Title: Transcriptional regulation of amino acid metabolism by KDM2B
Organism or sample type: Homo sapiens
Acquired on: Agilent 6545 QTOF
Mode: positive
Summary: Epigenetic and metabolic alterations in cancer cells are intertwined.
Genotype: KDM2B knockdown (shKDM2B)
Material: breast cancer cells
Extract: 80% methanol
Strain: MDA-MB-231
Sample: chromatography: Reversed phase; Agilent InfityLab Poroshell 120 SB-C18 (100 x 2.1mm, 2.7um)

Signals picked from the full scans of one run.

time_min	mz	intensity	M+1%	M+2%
11.92	374.242	6.8e5	-	-
11.92	316.247	2.7e5	-	-
11.92	201.148	2.6e5	-	-
11.92	288.216	2.6e5	-	-
11.94	215.163	2.3e5	-	-
11.95	163.075	3.2e5	14	-
11.95	235.169	2.0e5	-	-
11.96	260.185	3.4e5	-	-
11.97	331.203	3.9e5	-	-
11.97	123.055	2.7e5	-	-
11.97	136.021	1.9e5	-	-
11.97	185.164	1.8e5	-	-
11.99	340.222	3.5e5	-	-
11.99	131.085	2.2e5	-	-
11.99	522.253	1.9e5	29	-
11.99	240.122	1.7e5	-	-
12.00	123.080	2.7e5	-	-
12.00	231.148	2.6e5	-	-
12.03	482.235	1.3e6	28	4
12.03	182.985	5.4e5	-	-
12.03	191.106	4.3e5	-	-
12.04	135.080	7.1e5	-	-
12.04	107.049	5.2e5	-	-
12.04	837.531	1.6e5	49	-
12.06	253.106	1.0e6	14	-
12.06	259.237	3.7e5	-	-
12.06	158.154	2.9e5	-	-
12.06	284.185	2.6e5	-	-
12.08	239.127	4.2e5	-	-
12.09	213.195	3.9e5	-	-
12.09	136.062	1.9e5	-	-
12.10	211.132	1.5e5	-	-
12.12	822.802	3.6e5	152	-
12.13	158.012	9.4e5	-	-
12.13	261.169	2.1e5	-	-
12.13	278.195	1.7e5	-	-
12.14	306.190	4.9e5	12	-
12.14	483.218	2.9e5	37	-
12.14	185.153	2.0e5	-	-
12.15	223.096	1.0e6	-	-
12.15	276.180	3.4e5	-	-
12.15	334.221	2.5e5	19	-
12.15	288.195	1.9e5	-	-
12.15	289.164	1.4e5	-	-
12.16	217.121	1.9e5	-	-
12.16	153.091	1.7e5	-	-
12.17	157.122	5.2e5	-	-
12.17	139.111	4.0e5	10	-
12.17	716.456	3.0e5	41	12
12.17	203.127	2.1e5	-	-
12.19	251.138	4.0e5	14	-
12.20	86.097	1.7e5	-	-
12.21	198.185	2.8e5	-	-
12.22	261.253	9.4e5	-	-
12.22	181.038	5.6e5	-	-
12.22	162.988	2.6e5	-	-
12.22	127.072	1.7e5	-	-
12.23	192.138	9.2e5	14	-
12.23	236.221	8.5e5	-	-
12.23	288.216	7.4e5	14	-
12.23	257.174	5.8e5	-	-
12.23	243.159	4.9e5	-	-
12.23	173.028	4.0e5	-	-
12.23	208.190	2.8e5	-	-
12.23	260.185	2.7e5	-	-
12.24	183.149	4.8e5	-	-
12.26	384.294	3.1e5	21	-
12.26	186.221	2.9e5	-	-
12.26	274.201	2.7e5	-	-
12.27	356.278	2.5e5	-	-
12.27	270.217	1.5e5	-	-
12.27	229.143	1.4e5	-	-
12.28	163.039	9.8e5	-	-
12.28	172.976	4.2e5	-	-
12.29	181.049	1.2e6	-	-
12.31	251.127	1.3e6	-	-
12.31	123.055	2.9e5	-	-
12.31	233.116	2.8e5	-	-
12.31	296.185	2.5e5	-	-
12.31	203.106	1.9e5	-	-
12.33	143.085	1.8e5	-	-
12.33	131.010	1.7e5	-	-
12.34	234.169	1.1e6	-	-
12.34	245.174	9.1e5	-	-
12.34	179.063	8.9e5	-	-
12.34	202.216	7.0e5	11	-
12.34	217.143	4.9e5	-	-
12.34	231.158	4.0e5	-	-
12.34	125.986	3.9e5	-	-
12.34	271.237	1.9e5	-	-
12.35	326.159	4.8e5	-	-
12.35	290.195	2.6e5	13	-
12.35	354.190	2.4e5	30	-
12.35	275.232	1.8e5	-	-
12.36	151.111	2.1e5	-	-
12.37	213.195	1.3e6	-	-
12.37	169.122	5.5e5	-	-
12.38	533.324	2.9e5	41	-
12.40	420.129	2.5e5	24	-
12.42	257.222	5.0e5	-	-
12.42	262.237	3.9e5	13	-
12.42	233.116	2.6e5	-	-
12.42	163.133	1.8e5	-	-
12.43	134.996	3.3e5	-	-
12.43	315.307	3.0e5	-	-
12.43	136.021	2.4e5	-	-
12.44	197.164	1.3e6	13	-
12.44	173.028	3.7e5	-	-
12.44	273.075	2.0e5	-	-
12.44	127.111	1.6e5	-	-
12.47	492.234	6.1e5	27	6
12.47	260.221	3.9e5	17	-
12.47	229.179	3.4e5	-	-
12.47	249.148	3.2e5	14	-
12.47	176.093	1.5e5	-	-
12.48	475.207	1.2e6	29	5
12.48	520.264	6.0e5	29	-
12.48	215.163	2.5e5	-	-
12.48	151.148	2.5e5	-	-
12.49	419.315	1.1e6	-	-
12.49	718.904	7.7e5	88	-
12.49	193.122	1.5e5	-	-
12.49	318.190	1.4e5	-	-
12.50	184.985	2.9e5	-	-
12.50	86.060	1.8e5	-	-
12.51	277.248	6.0e5	-	-
12.51	184.169	2.0e5	-	-
12.52	324.191	6.5e5	13	-
12.52	352.222	3.6e5	18	-
12.54	228.195	3.4e5	-	-
12.54	123.080	2.7e5	-	-
12.54	218.174	1.5e5	-	-
12.55	298.200	2.0e5	-	-
12.55	200.164	1.5e5	-	-
12.56	183.137	5.8e5	-	-
12.57	195.101	7.2e5	13	-
12.58	436.253	2.0e5	23	-
12.58	211.169	1.7e5	-	-
12.58	384.247	1.6e5	41	-
12.59	332.224	4.1e5	39	-
12.59	420.319	3.3e5	-	-
12.61	323.159	7.1e5	-	-
12.61	340.186	2.9e5	-	-
12.61	368.217	2.8e5	15	-
12.64	253.106	2.9e5	13	-
12.64	228.231	1.7e5	-	-
12.66	283.153	2.3e5	-	-
12.68	265.103	4.6e5	9	-
12.68	249.148	2.3e5	-	-
12.69	225.195	4.7e5	-	-
12.69	185.153	2.7e5	-	-
12.69	127.072	1.8e5	-	-
12.69	299.160	1.6e5	-	-
12.70	136.021	1.8e5	-	-
12.73	441.798	4.0e5	49	-
12.73	793.506	2.2e5	49	-
12.73	169.086	2.0e5	-	-
12.73	573.374	1.6e5	36	-
12.73	195.138	1.5e5	-	-
12.75	300.216	1.2e6	15	-
12.75	381.243	9.7e5	44	-
12.75	298.164	4.4e5	-	-
12.75	430.259	2.8e5	55	-
12.75	326.196	1.7e5	-	-
12.76	270.206	1.7e5	-	-
12.77	332.206	1.5e5	-	-
12.78	123.080	2.8e5	-	-
12.78	136.062	1.7e5	-	-
12.79	508.193	2.5e5	-	-
12.79	245.221	2.0e5	-	-
12.79	525.218	1.6e5	-	-
12.80	201.196	2.3e5	-	-
12.80	127.073	1.8e5	-	-
12.82	231.158	1.8e5	-	-
12.82	217.143	1.7e5	-	-
12.83	166.985	2.4e5	-	-
12.84	211.180	1.2e6	15	-
12.84	151.111	1.8e5	-	-
12.84	479.358	1.7e5	-	-
12.85	200.164	4.3e5	-	-
12.85	89.116	2.3e5	-	-
12.85	86.060	1.7e5	-	-
12.85	414.212	1.6e5	-	-
12.86	173.028	4.0e5	-	-
12.86	111.080	2.4e5	-	-
12.86	223.063	1.6e5	-	-
12.86	107.086	1.5e5	-	-
12.87	419.315	1.1e6	-	-
12.87	287.232	1.0e6	-	-
12.87	181.158	7.0e5	13	-
12.87	163.148	6.7e5	16	-
12.87	330.135	6.2e5	18	-
12.87	275.232	4.6e5	-	-
12.87	303.263	2.8e5	-	-
12.87	339.136	2.7e5	-	-
12.87	328.142	2.5e5	-	-
12.87	288.195	2.5e5	-	-
12.87	173.132	2.4e5	-	-
12.87	138.127	2.4e5	-	-
12.87	314.163	2.3e5	-	-
12.87	121.101	2.2e5	-	-
12.87	409.385	1.9e5	-	-
12.87	208.169	1.8e5	-	-
12.87	361.153	1.7e5	-	-
12.87	329.127	1.6e5	-	-
12.87	282.146	1.4e5	-	-
12.88	317.279	1.0e6	21	-
12.88	209.153	4.1e5	-	-
12.88	124.112	2.8e5	-	-
12.88	298.109	1.7e5	-	-
12.88	247.197	1.5e5	-	-
12.88	201.148	1.5e5	-	-
12.90	169.122	2.3e5	-	-
12.90	185.164	1.7e5	-	-
12.92	205.122	1.5e5	-	-
12.93	349.211	1.0e6	22	5
12.93	105.071	6.1e5	-	-
12.94	127.072	1.8e5	-	-
12.95	195.114	4.5e5	11	-
12.95	223.132	3.2e5	-	-
12.95	420.318	2.9e5	-	-
12.95	330.263	2.5e5	-	-
12.95	167.022	2.3e5	-	-
12.95	94.065	1.9e5	-	-
12.95	163.133	1.8e5	-	-
12.95	316.211	1.7e5	-	-
12.95	86.097	1.6e5	-	-
12.98	328.211	1.8e5	-	-
12.98	153.091	1.5e5	-	-
12.99	260.221	2.6e5	-	-
13.00	229.179	6.0e5	-	-
13.00	823.514	5.1e5	40	17
13.00	215.163	4.1e5	-	-
13.01	197.164	1.1e6	-	-
13.01	303.180	1.4e5	-	-
13.02	320.206	3.2e5	-	-
13.02	366.237	3.0e5	47	-
13.02	859.513	1.8e5	-	-
13.04	163.111	2.9e5	-	-
13.04	679.435	2.4e5	-	-
13.04	461.245	1.8e5	-	-
13.04	251.732	1.7e5	27	-
13.04	438.245	1.5e5	46	-
13.05	203.106	2.8e5	-	-
13.05	185.153	2.3e5	-	-
13.05	441.272	1.9e5	-	-
13.05	193.158	1.8e5	-	-
13.05	127.039	1.7e5	-	-
13.06	243.195	5.4e5	-	-
13.06	283.201	4.1e5	-	-
13.06	434.274	3.3e5	38	-
13.06	191.154	2.3e5	-	-
13.06	227.211	2.1e5	-	-
13.06	318.226	1.5e5	-	-
13.07	305.279	6.7e5	16	-
13.07	265.143	1.4e5	-	-
13.08	270.206	4.5e5	-	-
13.08	257.221	3.9e5	-	-
13.08	253.179	1.9e5	-	-
13.08	167.106	1.5e5	-	-
13.10	450.268	4.2e5	-	-
13.10	123.080	2.5e5	-	-
13.12	219.173	5.1e5	-	-
13.12	236.200	2.4e5	-	-
13.15	437.310	6.8e5	26	-
13.15	420.305	5.8e5	-	-
13.15	310.164	3.2e5	-	-
13.15	338.196	2.4e5	28	-
13.15	361.233	1.7e5	-	-
13.15	86.060	1.4e5	-	-
13.16	435.331	8.1e5	-	-
13.16	104.107	5.8e5	-	-
13.16	826.576	5.6e5	52	10
13.16	1143.792	4.8e5	81	-
13.16	136.021	2.0e5	-	-
13.16	177.007	1.8e5	-	-
13.16	223.620	1.5e5	-	-
13.16	476.183	1.5e5	-	-
13.17	398.240	1.3e6	26	-
13.17	407.301	1.0e6	-	-
13.17	475.364	4.5e5	-	-
13.17	291.191	3.6e5	-	-
13.17	150.015	1.5e5	-	-
13.17	616.478	1.5e5	-	-
13.17	144.065	1.4e5	-	-
13.18	271.190	5.4e5	-	-
13.18	414.214	3.1e5	-	-
13.18	447.333	2.1e5	-	-
13.18	353.222	1.7e5	-	-
13.18	503.201	1.6e5	-	-
13.20	257.174	3.4e5	-	-
13.20	274.201	2.9e5	-	-
13.20	230.211	2.7e5	-	-
13.20	438.439	1.4e5	-	-
13.21	713.450	3.6e5	97	-
13.21	166.985	3.1e5	-	-
13.21	475.969	2.2e5	80	-
13.22	302.232	5.1e5	19	-
13.22	464.372	2.7e5	-	-
13.22	442.336	2.2e5	27	-
13.22	229.179	1.5e5	-	-
13.22	298.310	1.4e5	-	-
13.23	177.127	2.8e5	-	-
13.23	304.211	2.0e5	-	-
13.24	332.204	1.5e5	-	-
13.24	239.163	1.5e5	-	-
13.25	706.440	5.1e5	69	-
13.25	135.080	2.8e5	-	-
13.25	212.183	2.7e5	-	-
13.25	185.153	1.8e5	-	-
13.25	173.153	1.6e5	-	-
13.27	219.159	1.3e6	12	-
13.27	236.185	7.9e5	-	-
13.27	264.216	3.7e5	-	-
13.27	230.175	2.0e5	-	-
13.28	335.090	7.6e5	24	-
13.28	195.138	3.1e5	-	-
13.28	213.148	2.3e5	-	-
13.29	167.143	2.1e5	-	-
13.30	259.190	1.3e6	16	-
13.30	231.158	7.2e5	-	-
13.30	245.174	6.4e5	-	-
13.30	217.143	2.5e5	-	-
13.30	309.180	2.2e5	-	-
13.30	163.133	2.0e5	-	-
13.30	253.140	1.9e5	-	-
13.30	276.216	1.5e5	-	-
13.30	338.195	1.4e5	-	-
13.31	343.187	3.3e5	-	-
13.31	234.169	1.6e5	-	-
13.31	318.190	1.5e5	-	-
13.33	227.211	1.6e5	-	-
13.34	321.273	2.1e5	-	-
13.34	269.210	2.0e5	-	-
13.34	86.097	1.8e5	-	-
13.35	350.101	1.2e6	23	-
13.35	289.248	1.1e6	19	-
13.35	327.007	1.0e6	10	84
13.35	372.064	3.6e5	14	89
13.35	331.001	2.9e5	-	-
13.35	320.206	2.8e5	-	-
13.35	287.221	2.1e5	-	-
13.35	185.164	1.6e5	-	-
13.35	303.179	1.6e5	-	-
13.35	267.267	1.5e5	22	-
13.36	165.127	5.6e5	-	-
13.36	442.206	2.5e5	24	-
13.36	262.201	2.2e5	-	-
13.37	223.063	8.1e5	-	-
13.37	313.178	2.6e5	-	-
13.37	206.190	2.3e5	-	-
13.37	331.189	2.0e5	-	-
13.38	427.267	7.5e5	58	-
13.38	853.526	3.2e5	43	12
13.40	399.129	2.1e5	-	-
13.41	841.481	5.7e5	47	36
13.41	229.143	2.3e5	-	-
13.41	246.169	2.2e5	-	-
13.41	355.174	1.9e5	-	-
13.41	256.190	1.8e5	-	-
13.42	314.304	8.3e5	-	-
13.42	163.111	2.9e5	13	-
13.43	267.195	2.1e5	-	-
13.45	153.127	5.2e5	13	-
13.45	188.164	2.9e5	-	-
13.47	167.143	1.9e5	-	-
13.47	378.212	1.5e5	-	-
13.49	242.211	5.6e5	-	-
13.49	258.170	3.2e5	-	-
13.49	240.195	3.1e5	-	-
13.50	134.996	3.2e5	-	-
13.50	277.179	2.2e5	-	-
13.50	398.877	2.0e5	-	-
13.51	232.190	2.7e5	-	-
13.52	235.132	3.6e5	-	-
13.52	286.201	1.9e5	-	-
13.54	310.200	2.4e5	-	-
13.54	269.174	1.9e5	-	-
13.55	463.294	3.9e5	63	-
13.55	268.153	3.1e5	-	-
13.55	264.195	2.4e5	-	-
13.55	262.180	2.1e5	-	-
13.56	217.121	1.3e6	16	-
13.56	219.137	7.4e5	15	-
13.56	236.164	6.2e5	-	-
13.56	296.185	2.1e5	-	-
13.56	287.221	1.5e5	-	-
13.57	251.127	9.3e5	14	-
13.57	137.132	3.0e5	-	-
13.57	532.265	2.6e5	30	-
13.58	183.137	1.0e6	13	-
13.58	504.233	5.8e5	25	-
13.58	487.207	5.6e5	31	-
13.58	215.163	1.9e5	-	-
13.58	177.127	1.5e5	-	-
13.58	200.164	1.4e5	-	-
13.60	151.111	1.4e5	-	-
13.62	426.276	5.5e5	43	-
13.63	293.174	2.9e5	-	-
13.63	328.211	2.6e5	-	-
